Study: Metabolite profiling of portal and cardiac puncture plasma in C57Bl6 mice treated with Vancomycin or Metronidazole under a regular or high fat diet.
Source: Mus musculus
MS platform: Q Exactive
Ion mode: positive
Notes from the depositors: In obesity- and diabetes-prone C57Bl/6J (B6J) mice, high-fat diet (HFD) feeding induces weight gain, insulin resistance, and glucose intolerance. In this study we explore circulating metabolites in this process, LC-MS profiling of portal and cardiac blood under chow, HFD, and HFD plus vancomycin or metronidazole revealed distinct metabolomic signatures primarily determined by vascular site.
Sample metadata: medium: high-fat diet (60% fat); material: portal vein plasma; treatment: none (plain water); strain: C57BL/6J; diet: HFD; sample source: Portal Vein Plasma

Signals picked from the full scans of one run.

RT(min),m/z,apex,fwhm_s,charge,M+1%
5.29,705.494,5.8e5,7,1,13
5.29,734.515,3.5e5,6,2,46
5.29,406.287,2.5e5,6,-,-
5.29,705.995,2.0e5,9,-,-
5.29,548.390,4.8e5,8,3,100
5.29,596.922,1.9e5,7,-,-
5.31,74.096,1.8e6,3,-,-
5.31,704.491,1.5e6,8,2,77
5.31,595.417,2.4e6,9,2,66
5.32,529.043,8.6e5,7,1,16
5.32,114.091,2.1e5,51,-,-
5.32,427.293,2.2e5,6,2,56
5.33,676.473,6.8e5,8,-,-
5.33,550.625,6.2e5,4,1,48
5.33,518.350,5.4e5,6,1,34
5.33,486.844,4.3e5,7,-,-
5.33,785.046,3.2e5,7,-,-
5.33,277.087,2.1e5,8,-,-
5.33,529.712,3.0e5,7,-,-
5.33,602.093,2.0e5,4,-,-
5.34,676.974,2.2e5,6,-,-
5.34,486.342,7.0e5,9,-,-
5.34,756.527,2.9e5,7,-,-
5.35,675.470,2.2e6,8,2,65
5.35,566.396,1.7e6,8,2,66
5.35,529.378,7.9e5,7,-,-
5.35,233.061,7.1e5,8,-,-
5.35,81.025,3.8e5,2,-,-
5.35,784.544,3.6e5,7,1,54
5.36,582.412,2.6e5,8,3,95
5.36,601.759,2.2e5,5,-,-
5.38,158.026,1.3e6,71,1,13
5.38,509.696,1.1e6,8,3,75
5.38,755.524,6.7e5,8,-,-
5.39,646.450,2.3e6,7,2,66
5.39,537.376,9.7e5,9,-,-
5.39,190.049,8.9e5,3,1,12
5.39,563.064,4.8e5,8,-,-
5.39,211.043,3.0e5,13,-,-
5.39,756.025,5.5e5,8,-,-
5.39,173.077,3.0e5,16,-,-
5.40,563.399,3.9e5,8,-,-
5.40,220.062,2.5e5,7,-,-
5.41,74.096,1.9e6,2,-,-
5.41,457.321,5.1e5,7,2,45
5.41,727.507,4.4e5,7,-,-
5.41,537.878,5.7e5,9,-,-
5.41,198.184,4.5e5,66,-,-
5.41,114.066,2.4e5,2,-,-
5.42,460.308,6.5e5,6,1,22
5.42,81.025,3.1e5,4,-,-
5.42,296.043,2.8e5,16,-,-
5.42,216.084,7.9e5,72,-,-
5.42,490.683,5.5e5,6,-,-
5.43,80.020,1.0e6,1,-,-
5.43,647.955,2.7e5,7,-,-
5.43,678.457,2.6e5,5,1,36
5.43,726.504,1.3e6,7,2,75
5.43,617.931,1.2e6,8,2,47
5.43,196.153,3.4e5,22,-,-
5.43,508.857,2.5e5,10,-,-
5.44,563.733,2.5e5,5,-,-
5.44,244.077,1.9e6,7,-,-
5.44,74.096,1.9e6,3,-,-
5.44,543.718,8.5e5,7,1,19
5.44,490.348,7.0e5,7,1,17
5.45,201.983,2.7e6,5,1,4
5.45,617.429,1.8e6,8,-,-
5.45,183.112,3.1e5,4,-,-
5.45,491.017,3.1e5,6,-,-
5.45,777.535,3.0e5,2,1,44
5.45,181.052,3.0e5,6,-,-
5.45,538.379,2.5e5,8,-,-
5.45,80.020,1.1e6,2,-,-
5.46,544.053,6.9e5,8,-,-
5.46,219.009,2.3e5,5,-,-
5.46,120.011,2.0e5,4,-,-
5.47,248.062,3.0e5,4,-,-
5.47,428.802,2.1e5,7,-,-
5.47,708.141,2.9e6,4,1,42
5.47,74.096,1.7e6,5,-,-
5.47,697.483,1.6e6,8,2,77
5.47,155.053,7.5e5,4,-,-
5.47,778.038,3.9e5,8,1,27
5.47,312.128,2.1e5,4,-,-
5.47,588.409,1.2e6,9,2,62
5.48,428.301,4.6e5,6,1,17
5.49,774.536,1.1e6,3,1,49
5.49,597.087,3.1e5,7,3,81
5.49,620.416,2.9e5,6,-,-
5.50,215.092,1.7e6,75,-,-
5.50,226.081,8.9e5,4,-,-
5.50,524.706,8.7e5,8,3,56
5.50,140.999,3.4e5,2,-,-
5.50,668.965,1.1e6,8,2,54
5.50,508.356,5.1e5,10,-,-
5.50,578.409,2.4e5,5,-,-
5.51,402.267,3.9e5,6,-,-
5.51,589.413,3.0e5,6,-,-
5.51,524.371,9.2e5,8,-,-
